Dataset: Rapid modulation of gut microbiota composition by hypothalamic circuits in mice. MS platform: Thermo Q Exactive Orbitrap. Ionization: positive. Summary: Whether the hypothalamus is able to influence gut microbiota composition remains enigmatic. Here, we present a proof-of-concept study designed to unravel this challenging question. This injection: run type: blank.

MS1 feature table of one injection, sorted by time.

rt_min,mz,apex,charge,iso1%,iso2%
20.66,184.003,3.0e5,-,-,-
20.66,115.063,1.8e5,-,-,-
20.66,268.980,1.3e5,-,-,-
20.66,114.062,1.1e5,-,-,-
20.66,114.063,1.0e5,-,-,-
20.66,251.990,7.6e4,-,-,-
20.66,220.934,6.9e4,-,-,-
20.66,313.960,6.8e4,-,-,-
20.66,140.001,5.9e4,-,-,-
20.66,203.009,5.4e4,-,-,-
20.66,123.100,4.7e4,-,-,-
20.66,227.954,4.7e4,-,-,-
20.66,183.945,3.9e4,-,-,-
20.66,295.941,3.4e4,-,-,-
20.66,212.103,3.1e4,-,-,-
20.66,190.107,2.8e4,-,-,-
20.66,195.980,2.4e4,-,-,-
20.66,237.006,2.3e4,-,-,-
20.66,183.088,2.2e4,-,-,-
20.66,157.134,1.9e4,-,-,-
20.66,209.138,1.9e4,-,-,-
20.66,200.935,1.9e4,-,-,-
20.71,241.961,6.3e4,-,-,-
20.71,312.942,5.2e4,-,-,-
20.71,109.076,3.0e4,-,-,-
20.71,305.912,2.9e4,-,-,-
20.71,300.289,2.8e4,-,-,-
20.71,264.025,2.7e4,-,-,-
20.71,149.071,2.5e4,-,-,-
20.71,235.024,1.9e4,-,-,-
20.77,83.058,3.2e5,-,-,-
20.77,83.081,1.1e5,-,-,-
20.77,95.057,3.4e4,-,-,-
20.77,75.063,2.3e4,-,-,-
20.82,137.107,2.2e4,-,-,-
20.87,160.076,7.0e4,-,-,-
20.87,139.095,2.8e4,-,-,-
20.87,168.138,1.4e4,-,-,-
20.93,61.029,2.6e5,-,-,-
20.93,312.931,3.5e4,-,-,-
